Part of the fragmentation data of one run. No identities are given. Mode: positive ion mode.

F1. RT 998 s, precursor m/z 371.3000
227.1360:37 228.1148:45 228.7596:4 315.1784:6 353.4225:14 354.2784:100 355.0997:7

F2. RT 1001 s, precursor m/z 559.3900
416.2740:7 417.3051:5 418.2941:13 499.3224:17 541.3668:3 542.3779:100

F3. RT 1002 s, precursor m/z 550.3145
183.9940:5 309.1299:5 409.2074:9 421.1551:24 427.3484:6 489.2525:13 507.2569:84 532.2935:20 533.2787:100 541.6411:4

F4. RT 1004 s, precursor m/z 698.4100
152.9549:31 247.1506:14 285.0207:48 291.1815:61 329.0595:18 335.1998:30 373.1027:9 555.2295:58 680.7187:9 681.3977:100

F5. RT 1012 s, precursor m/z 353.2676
271.1248:6 283.1241:9 297.1423:12 297.1700:9 309.2214:8 315.2289:100 316.2324:12 317.2352:5 325.2170:7 335.2018:8

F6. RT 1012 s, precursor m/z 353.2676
133.0802:6 227.0851:100 291.2147:27 297.1175:59 309.2139:6 315.1974:21 317.2145:6 325.1848:8 335.2036:48 336.2253:7

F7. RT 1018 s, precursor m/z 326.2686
135.0804:6 214.0585:5 241.2163:5 269.0807:4 269.1169:32 270.0862:5 270.1205:100 270.1460:4 270.1761:6 308.2051:4

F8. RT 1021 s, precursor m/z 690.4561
184.0595:20 305.2391:25 447.3541:16 587.3868:68 599.3456:17 617.4554:23 654.4424:15 655.4742:23 672.2869:100 673.3604:77

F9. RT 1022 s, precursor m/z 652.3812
150.9872:41 165.0231:10 209.0695:15 247.1589:11 283.0640:50 291.2086:55 327.0652:21 335.2227:39 509.2302:100 635.3770:80

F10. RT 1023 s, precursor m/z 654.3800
152.9491:37 285.0388:45 291.1910:62 335.2191:44 510.2387:45 511.2093:100 597.3536:42 598.3588:28 636.3488:59 637.3642:92

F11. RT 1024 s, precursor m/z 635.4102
296.1648:51 340.2085:45 396.3047:31 427.3110:30 441.3305:36 471.3119:65 484.3690:100 544.4081:34 617.4272:36 618.4319:51

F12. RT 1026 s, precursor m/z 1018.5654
265.2042:7 493.2206:41 493.8282:3 549.3329:33 777.4149:100 793.4307:3 833.5251:67 983.2156:6 1000.6614:19 1001.6159:35

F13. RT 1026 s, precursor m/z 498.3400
184.0731:27 185.0770:13 186.0778:8 239.1269:9 270.2783:6 316.1757:4 386.1569:4 415.3184:8 441.2155:58 442.2198:100

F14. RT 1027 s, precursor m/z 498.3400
184.0103:78 185.0093:35 186.0250:23 428.3180:7 441.1953:29 442.2187:19 455.3416:5 479.3369:20 480.3342:100 481.3795:8

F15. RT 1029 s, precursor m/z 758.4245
184.0473:6 289.1221:4 339.9741:12 493.2565:100 529.4812:3 573.3381:11 739.6462:2 740.7722:23 741.4122:86 742.3048:3

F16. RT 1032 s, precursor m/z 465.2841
193.1014:4 237.0801:7 353.2324:16 363.1706:5 391.2548:10 409.2047:8 419.2719:7 437.2614:100 447.2432:28 448.2641:5

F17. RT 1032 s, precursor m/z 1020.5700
493.3094:19 494.3196:38 495.3874:17 550.3328:27 551.4319:25 778.4370:46 779.4426:100 834.5671:32 835.5283:86 1003.5450:53

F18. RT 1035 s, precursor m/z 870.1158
339.9591:16 496.0773:100 514.0728:9 853.1432:18

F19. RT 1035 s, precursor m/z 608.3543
107.0258:8 121.0646:34 147.0803:7 151.0153:100 165.0909:15 184.0736:6 247.2050:24 286.0561:4 291.2335:14 505.2655:4

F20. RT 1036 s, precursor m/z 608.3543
150.9535:21 165.0583:10 209.0622:8 253.0824:6 283.0519:27 291.2033:26 327.0614:6 335.2090:11 465.2002:100 591.3518:42

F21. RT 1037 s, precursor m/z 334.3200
119.9244:3 122.0811:17 123.0841:6 145.8184:3 284.2966:4 285.2981:61 286.3023:10 315.3071:9 327.7844:3 334.3217:100

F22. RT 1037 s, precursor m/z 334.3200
118.0906:3 122.0586:49 123.0531:16 284.3178:7 285.2938:100 286.2866:5 289.2831:2 297.2877:4 315.3206:58 316.3161:3

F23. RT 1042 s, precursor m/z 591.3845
239.1476:18 296.1912:50 383.2958:20 427.2936:47 440.3486:100 443.2672:36 485.3766:25 515.3499:42 528.3386:19 574.4124:78

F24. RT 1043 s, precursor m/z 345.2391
233.0594:7 245.1192:100 289.1234:24 309.1745:4 313.2018:28 315.2135:16 317.1898:4 326.3237:9 327.2083:58 328.1295:4

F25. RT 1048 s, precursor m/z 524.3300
184.0132:100 185.0041:12 186.0156:3 505.3384:39 506.3446:15

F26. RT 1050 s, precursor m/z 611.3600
121.0646:17 151.0154:8 153.0124:100 154.0158:16 165.0908:17 166.0940:8 247.2050:11 248.2085:13 291.2312:13 292.2346:17

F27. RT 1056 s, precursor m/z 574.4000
165.0239:7 184.0120:6 235.0576:7 249.0787:11 291.1900:25 335.2006:12 417.1778:18 431.2002:51 556.4198:8 557.3885:100

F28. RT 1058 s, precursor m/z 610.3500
152.9442:23 197.0061:11 209.0464:11 285.0376:29 291.1951:36 335.2149:17 466.2119:17 467.1783:100 592.3600:13 593.3312:59

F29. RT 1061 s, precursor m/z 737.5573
263.2031:33 296.2137:38 340.2773:32 454.4006:29 498.4236:47 529.4917:28 586.4659:95 646.5316:43 719.4719:71 720.5659:100

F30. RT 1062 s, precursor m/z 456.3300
227.1148:50 288.2829:18 313.1369:100 315.2142:27 316.1728:28 353.2575:25 377.2670:32 385.3120:45 386.3148:20 439.3122:99

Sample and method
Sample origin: Homo sapiens
MS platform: LTQ Orbitrap Velos
Preparation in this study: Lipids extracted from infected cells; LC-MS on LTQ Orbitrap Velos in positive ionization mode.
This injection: method: lipidomics, positive ionization, LTQ Orbitrap Velos; treatment: icSARS-CoV infection; material: cells; time: 60 h post-infection; dose: MOI 5; strain: 2B4
Data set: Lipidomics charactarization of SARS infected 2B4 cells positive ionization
